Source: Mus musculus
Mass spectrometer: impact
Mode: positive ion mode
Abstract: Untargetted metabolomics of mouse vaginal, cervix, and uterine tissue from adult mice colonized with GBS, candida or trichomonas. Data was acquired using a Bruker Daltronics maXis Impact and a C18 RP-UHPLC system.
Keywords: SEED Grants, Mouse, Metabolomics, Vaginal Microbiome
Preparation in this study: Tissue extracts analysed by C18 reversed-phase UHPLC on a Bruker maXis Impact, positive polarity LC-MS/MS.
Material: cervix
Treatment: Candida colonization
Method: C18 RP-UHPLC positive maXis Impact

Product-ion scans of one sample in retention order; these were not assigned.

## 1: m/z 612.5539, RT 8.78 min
227.203:4 228.205:5 255.230:93 256.234:18 283.262:100 284.265:16 311.289:4 312.292:3 610.732:10 612.556:36

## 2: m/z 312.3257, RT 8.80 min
88.077:12 312.326:100

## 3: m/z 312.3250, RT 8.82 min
88.077:22 312.326:100

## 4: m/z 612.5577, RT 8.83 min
184.076:2 255.231:100 256.233:17 283.261:96 284.266:20 311.292:7 610.737:20 612.557:47

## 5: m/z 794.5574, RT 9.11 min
86.098:7 146.981:27 184.072:100 185.075:6 587.531:4 606.555:4 611.465:16 612.469:6 613.479:6 621.481:4 651.535:25 652.541:13 653.546:4 655.570:4 733.512:12 734.516:6 735.459:14 735.526:9 736.460:6 737.477:5 782.569:5 792.586:14

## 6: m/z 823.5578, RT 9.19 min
86.100:5 146.981:26 162.956:5 184.072:100 185.074:8 571.478:5 637.482:22 638.481:12 639.495:7 695.465:7 697.480:9 754.539:23 755.540:9 756.550:30 757.551:9 761.473:14 762.477:9 763.480:8 820.543:14 821.550:11 821.594:18 823.565:30

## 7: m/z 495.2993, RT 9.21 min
494.566:17 495.300:100 495.571:7

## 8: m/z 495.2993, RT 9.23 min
494.478:2 494.565:49 495.299:100 495.570:18

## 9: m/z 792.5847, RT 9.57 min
86.097:4 120.966:6 146.981:18 164.007:19 184.072:100 185.075:11 341.306:5 604.539:4 605.551:11 606.552:6 627.535:7 649.517:22 650.523:10 651.530:5 731.499:7 733.514:5 747.494:12 748.502:5 780.550:6 789.615:5 790.538:20 792.587:7

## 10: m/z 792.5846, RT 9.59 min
120.965:6 146.981:18 164.008:17 184.073:100 185.075:12 341.301:5 605.551:12 606.555:5 627.532:7 649.517:20 650.519:8 651.528:4 653.553:4 731.499:7 732.500:4 733.516:4 747.495:10 748.499:5 780.550:5 789.622:5 790.540:19 792.578:6

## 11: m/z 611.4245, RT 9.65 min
184.071:14 255.231:45 256.234:9 282.280:3 283.264:56 284.265:9 299.305:3 310.309:4 311.295:6 608.471:6 609.482:3 611.425:100

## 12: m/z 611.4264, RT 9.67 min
184.072:14 255.230:40 256.233:5 283.263:33 284.264:4 311.292:3 608.458:3 611.425:100

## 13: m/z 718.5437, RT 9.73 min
109.103:3 184.074:41 239.235:8 247.238:6 252.267:7 264.268:30 265.254:6 282.279:6 308.293:5 339.289:8 506.482:3 518.495:9 519.488:3 536.504:6 540.479:3 577.401:3 577.519:100 578.525:39 579.521:12 698.558:3 715.511:4 716.802:5

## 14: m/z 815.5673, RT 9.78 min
86.097:4 146.980:12 184.073:100 185.076:8 207.999:8 606.549:2 627.533:2 628.535:4 629.543:7 630.552:2 631.508:3 753.531:3 755.501:9 756.506:3 811.603:5 812.520:7 812.595:4 813.519:3 813.610:2 815.562:48

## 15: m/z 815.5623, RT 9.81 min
86.098:3 146.982:11 164.011:2 184.073:100 185.076:6 207.997:10 627.535:5 628.531:2 629.557:6 630.551:3 673.515:2 753.533:2 755.500:12 756.508:3 757.512:5 811.596:3 812.521:10 812.612:5 813.529:5 813.601:3 815.561:49

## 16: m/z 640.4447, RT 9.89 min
255.232:4 281.243:2 283.268:4 309.277:6 638.580:4 638.758:2 640.446:100

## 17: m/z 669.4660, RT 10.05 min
158.966:3 226.951:8 253.144:4 264.266:3 265.270:3 283.263:10 284.268:5 311.295:19 667.435:4 669.469:100

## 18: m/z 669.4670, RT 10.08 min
90.978:2 158.965:3 226.946:5 264.268:4 283.262:8 284.266:2 311.294:9 649.112:2 667.441:2 669.467:100

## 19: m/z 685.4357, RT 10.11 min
184.073:8 216.919:8 682.460:6 682.739:11 682.792:56 683.127:62 683.461:41 683.795:24 685.436:100

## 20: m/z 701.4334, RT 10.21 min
158.964:9 184.073:29 226.950:27 631.496:4 697.808:12 698.133:8 698.485:20 698.995:9 699.488:14 701.428:100

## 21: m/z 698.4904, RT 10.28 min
158.962:4 226.948:14 311.292:7 696.631:5 698.487:100

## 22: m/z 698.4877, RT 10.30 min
90.978:4 158.962:3 173.151:3 226.949:10 698.487:100

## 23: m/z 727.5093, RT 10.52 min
148.998:7 184.073:8 216.921:3 226.949:4 685.437:5 725.516:6 727.509:100

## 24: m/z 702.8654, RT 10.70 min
90.979:7 129.986:4 158.963:23 184.072:9 216.922:4 226.950:100 265.960:7 430.919:5 700.495:5

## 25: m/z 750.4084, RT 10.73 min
361.271:3 709.380:100 710.384:49 711.381:52 712.385:16 713.383:3 750.406:2

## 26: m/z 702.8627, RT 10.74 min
90.977:16 158.964:31 216.920:6 226.950:100 227.957:6 265.963:7 294.942:10 362.925:15 430.920:11 677.463:7 677.781:5

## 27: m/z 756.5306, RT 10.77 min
158.964:7 184.074:40 216.920:6 226.952:13 265.963:6 711.373:15 712.273:6 712.383:100 713.309:4 713.386:34 714.391:3 753.404:3 756.530:86

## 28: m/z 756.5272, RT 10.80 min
146.981:9 184.047:3 184.073:30 216.923:6 226.947:21 265.961:5 696.356:3 711.378:18 712.292:3 712.383:100 713.381:20 714.390:4 756.531:74

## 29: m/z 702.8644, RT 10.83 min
90.979:7 129.987:7 158.964:24 184.074:6 197.977:5 226.950:100 227.952:7 265.966:7 294.940:9 362.928:13 430.913:8 700.956:5

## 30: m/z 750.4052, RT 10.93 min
226.950:3 279.264:3 361.270:3 364.263:3 385.273:15 386.279:3 709.380:100 710.242:2 710.386:50 711.380:54 712.384:17 713.383:3 750.404:2

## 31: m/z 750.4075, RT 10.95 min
93.070:3 131.089:2 145.100:2 226.950:4 266.281:3 361.273:3 364.258:7 385.273:23 386.276:5 709.382:100 710.384:47 711.380:52 712.383:17 713.381:4 726.161:2 726.504:2

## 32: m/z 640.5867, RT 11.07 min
129.988:6 158.966:4 226.953:7 255.231:35 256.234:6 265.962:4 283.261:100 284.266:23 311.293:28 312.297:7 640.587:29

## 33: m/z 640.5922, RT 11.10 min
90.979:3 129.986:6 158.963:5 226.949:5 255.230:33 256.233:11 265.960:6 283.192:3 283.262:100 284.266:20 311.292:34 312.297:10 640.587:44

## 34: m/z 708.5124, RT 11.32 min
129.989:9 200.950:4 226.950:15 265.960:5 439.203:8 495.266:75 496.272:21 497.277:7 551.328:91 552.335:26 553.329:6 607.391:100 608.399:40 609.399:10 663.388:7 663.456:79 664.456:43 665.461:9

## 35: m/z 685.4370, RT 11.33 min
685.436:100

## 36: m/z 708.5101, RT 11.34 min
158.963:7 226.952:9 265.962:12 439.197:8 440.201:4 495.265:67 496.275:20 551.329:87 552.329:33 553.331:7 607.392:100 608.397:39 609.395:7 663.455:95 664.457:37 665.458:8

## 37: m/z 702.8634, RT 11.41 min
90.978:8 158.964:27 184.073:4 226.951:100 265.963:5 294.937:7 339.286:6 362.927:12 364.262:3 430.917:5 495.262:7 498.910:3 551.326:9 607.394:10 631.411:4 663.450:7

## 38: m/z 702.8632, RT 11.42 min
90.977:6 129.989:7 158.963:19 226.951:100 227.956:6 228.955:2 265.962:9 294.939:9 339.283:4 362.925:14 430.915:5 495.265:6 551.324:4 607.389:4 663.461:3

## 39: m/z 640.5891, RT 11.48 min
90.978:3 129.988:4 158.960:2 226.949:3 255.231:28 256.234:5 265.962:8 283.262:100 284.265:28 285.265:2 311.293:32 312.295:7 640.589:37

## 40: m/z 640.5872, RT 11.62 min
129.987:4 226.950:5 255.230:31 256.236:8 265.960:4 283.262:100 284.266:22 311.295:32 312.299:3 640.588:36

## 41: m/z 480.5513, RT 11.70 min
90.978:4 129.985:4 228.264:3 480.549:100

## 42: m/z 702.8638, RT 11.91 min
90.977:5 129.988:4 158.963:24 197.975:2 226.950:100 227.951:4 265.959:3 294.939:6 339.288:3 362.928:16 430.914:6

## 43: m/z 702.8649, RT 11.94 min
90.978:7 129.986:4 158.964:21 226.951:100 227.955:4 265.962:7 294.941:4 339.289:3 340.290:2 362.928:15 430.915:4 561.523:2
